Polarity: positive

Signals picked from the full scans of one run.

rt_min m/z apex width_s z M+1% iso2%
6.46 606.305 5.2e3 4 1 38 -
6.47 440.310 5.9e3 4 1 21 -
6.47 322.630 3.3e3 4 2 47 -
6.47 460.278 1.2e4 4 1 24 -
6.47 238.627 1.2e4 2 2 25 -
6.47 544.337 1.1e4 3 1 27 -
6.47 476.245 7.5e3 3 1 20 -
6.47 433.200 6.9e3 3 1 19 -
6.48 482.359 1.9e4 4 1 21 -
6.48 295.226 5.2e3 3 1 21 -
6.48 260.658 4.6e3 3 - - -
6.48 234.040 3.8e3 22 - - -
6.50 259.648 6.8e3 2 - - -
6.50 524.297 6.4e3 5 - - -
6.50 502.325 3.3e3 4 - - -
6.50 237.002 3.2e3 4 - - -
6.51 88.952 2.3e4 2 - - -
6.51 188.918 1.5e4 2 - - -
6.51 332.332 1.4e4 1 - - -
6.51 241.977 1.4e4 2 - - -
6.51 318.875 1.1e4 2 - - -
6.51 101.949 1.1e4 1 - - -
6.51 231.907 8.8e3 13 - - -
6.51 338.342 8.6e3 2 - - -
6.51 151.034 8.3e3 22 - - -
6.51 319.195 6.8e3 2 - - -
6.51 346.252 5.7e3 2 - - -
6.51 100.111 4.5e3 1 - - -
6.51 131.083 3.4e3 2 - - -
6.51 77.037 3.2e3 1 - - -
6.52 300.992 9.6e3 5 - - -
6.53 156.041 5.9e3 44 - - -
6.53 538.341 5.0e3 15 - - -
6.53 341.174 4.3e3 4 - - -
6.53 363.320 4.1e3 4 1 31 -
6.54 259.153 4.2e3 2 - - -
6.54 301.140 1.3e4 5 1 18 -
6.54 229.139 4.0e3 15 - - -
6.54 306.251 4.0e3 3 - - -
6.55 406.272 1.2e4 4 1 17 -
6.55 399.176 7.8e3 3 - - -
6.55 383.406 5.4e3 3 - - -
6.55 355.068 3.9e3 4 - - -
6.56 371.103 3.8e3 4 - - -
6.57 367.223 5.1e3 4 - - -
6.57 326.378 4.6e3 3 1 24 -
6.58 327.233 1.6e4 1 1 21 -
6.58 229.142 4.7e3 2 - - -
6.59 279.089 9.1e3 2 - - -
6.59 272.936 5.4e3 2 - - -
6.59 125.083 5.6e3 4 - - -
6.60 603.528 3.2e3 4 - - -
6.61 359.194 6.2e3 10 - - -
6.61 261.127 3.7e3 4 - - -
6.61 237.002 3.3e3 4 - - -
6.61 343.223 2.0e4 4 1 22 -
6.61 358.368 5.5e3 3 1 21 -
6.61 272.933 5.0e3 11 - - -
6.62 321.244 3.9e3 2 - - -
6.62 464.312 2.1e4 4 1 23 -
6.62 125.086 5.9e3 7 - - -
6.62 218.151 3.7e3 6 - - -
6.63 508.374 1.2e4 4 1 28 -
6.63 780.507 5.5e3 4 1 44 15
6.63 369.351 4.5e3 55 1 32 -
6.63 234.040 3.7e3 8 - - -
6.63 273.667 3.3e3 3 - - -
6.64 548.372 4.9e3 4 1 34 -
6.64 516.388 3.3e3 8 - - -
6.64 506.358 4.3e3 4 1 32 -
6.66 736.481 7.7e3 4 1 42 -
6.67 229.139 4.4e3 6 - - -
6.67 566.344 7.5e3 4 1 32 10
6.67 510.355 6.5e3 3 1 29 -
6.67 341.264 3.2e3 6 - - -
6.68 279.092 9.4e3 7 1 22 -
6.68 297.240 6.1e3 16 - - -
6.68 217.107 5.9e3 3 - - -
6.69 331.263 1.0e4 4 - - -
6.69 486.334 2.3e4 3 1 33 -
6.69 692.458 7.3e3 4 1 38 11
6.69 502.308 4.7e3 4 1 30 17
6.70 350.324 2.1e4 4 1 21 -
6.70 389.223 3.5e3 4 - - -
6.70 349.295 2.4e4 3 - - -
6.70 283.399 1.1e4 3 - - -
6.70 394.351 7.5e3 3 1 24 -
6.70 151.095 6.4e3 3 - - -
6.70 150.100 4.2e3 8 - - -
6.71 345.197 4.9e3 4 - - -
6.71 306.275 4.0e3 3 - - -
6.72 678.481 3.9e3 6 1 40 -
6.72 237.002 3.2e3 7 - - -
6.72 279.229 5.7e3 4 1 21 -
6.73 452.315 7.2e3 5 1 26 -
6.73 648.434 6.9e3 4 1 31 9
6.74 634.455 5.5e3 5 1 38 13
6.74 634.447 5.5e3 4 1 37 13
6.75 282.903 3.4e3 8 - - -
6.75 413.270 3.2e3 4 - - -
6.76 604.414 5.6e3 4 1 43 -
6.76 272.936 4.7e3 3 - - -
6.76 367.223 4.6e3 3 1 22 -
6.77 590.423 7.2e3 3 - - -
6.77 319.224 4.2e3 18 - - -
6.77 125.086 6.8e3 3 - - -
6.78 546.399 6.5e3 5 1 30 -
6.78 117.959 3.7e3 134 - - -
6.78 341.269 3.5e3 3 - - -
6.78 349.272 8.6e3 3 - - -
6.78 229.142 4.6e3 2 - - -
6.79 349.277 9.5e3 2 - - -
6.79 427.309 4.6e3 4 - - -
6.79 677.337 3.7e3 3 1 40 -
6.80 394.271 1.3e4 3 1 27 -
6.80 560.385 4.8e3 3 - - -
6.81 502.373 4.5e3 5 1 29 -
6.81 341.265 3.8e3 7 1 18 -
6.81 507.327 3.5e3 7 1 35 -
6.81 421.233 3.2e3 12 - - -
6.81 463.301 4.2e3 7 - - -
6.83 375.250 6.1e3 7 1 24 -
6.83 360.361 6.0e3 4 1 32 -
6.83 419.275 5.5e3 4 - - -
6.83 430.385 3.6e3 3 - - -
6.83 273.917 3.2e3 13 - - -
6.84 303.230 6.5e3 6 1 20 -
6.84 427.304 4.2e3 10 - - -
6.84 722.519 3.6e3 3 1 50 -
6.84 428.374 7.6e3 3 1 27 -
6.86 348.287 2.2e4 3 1 24 -
6.86 354.283 4.4e3 18 - - -
6.86 386.242 3.3e3 3 - - -
6.87 354.289 3.8e3 8 - - -
6.88 218.151 3.6e3 2 - - -
6.88 454.391 8.1e3 2 1 35 -
6.89 454.384 8.3e3 3 1 33 -
6.90 282.903 3.3e3 9 - - -
6.91 524.370 9.8e3 4 1 26 -
6.91 312.361 3.4e3 3 - - -
6.92 362.264 4.6e3 2 1 21 -
6.92 400.376 4.0e3 3 1 30 -
6.92 354.283 3.1e3 5 - - -
6.93 338.268 5.1e3 3 - - -
6.95 396.287 1.0e4 3 1 29 -
6.95 311.219 4.1e3 3 - - -
6.96 261.127 5.0e3 2 - - -
6.96 309.203 1.9e4 4 1 16 -
6.96 371.173 3.7e3 3 - - -
6.96 341.266 3.4e3 3 - - -
6.97 603.533 4.1e3 59 - - -
6.99 124.961 3.3e3 44 - - -
6.99 197.916 3.4e3 30 - - -
7.00 441.188 1.6e4 4 1 20 -
7.00 425.426 9.3e3 3 - - -
7.00 448.288 5.0e3 3 - - -
7.00 403.235 3.7e3 4 - - -
7.01 198.939 1.4e4 2 - - -
7.01 332.331 1.3e4 2 - - -
7.01 101.948 1.1e4 2 - - -
7.01 316.053 1.0e4 2 - - -
7.01 188.915 9.1e3 2 - - -
7.01 151.034 8.4e3 23 - - -
7.01 338.341 8.2e3 2 - - -
7.01 310.308 5.4e3 2 - - -
7.01 77.037 4.8e3 1 - - -
7.01 340.300 3.4e3 2 - - -
7.02 399.218 3.4e3 4 - - -
7.02 504.303 5.9e3 3 - - -
7.02 464.316 4.0e3 4 - - -
7.02 260.638 3.7e3 4 - - -
7.02 218.151 3.5e3 7 - - -
7.03 341.304 4.4e3 4 1 26 -
7.04 228.229 3.7e3 4 - - -
7.05 290.669 3.9e3 4 - - -
7.05 218.148 3.8e3 3 - - -
7.05 281.662 1.7e4 4 2 26 -
7.05 546.354 1.6e4 3 1 27 -
7.05 115.963 8.3e3 145 - - -
7.06 282.164 5.0e3 5 - - -
7.06 608.326 4.8e3 3 1 37 -
7.06 225.911 1.1e4 69 - - -
7.06 376.320 3.6e3 4 1 38 -
7.07 261.130 5.5e3 3 - - -
7.08 340.285 4.3e3 3 - - -
7.08 229.139 5.0e3 20 - - -
7.08 362.237 3.8e3 15 - - -
7.09 304.262 6.1e3 3 1 27 -
7.09 352.285 4.4e3 3 - - -
7.09 724.530 3.9e3 4 1 49 -
7.10 354.290 3.5e3 3 - - -
7.10 280.263 1.1e4 3 1 24 -
7.11 372.287 6.0e3 3 1 19 -
7.11 350.305 3.5e3 3 1 24 -
7.11 166.106 3.4e3 5 - - -
7.12 441.296 1.3e4 3 1 30 -
7.12 297.240 5.8e3 5 1 18 -
7.12 229.142 5.2e3 5 - - -
7.12 385.287 3.3e3 3 - - -
7.13 341.266 5.5e3 4 1 23 -
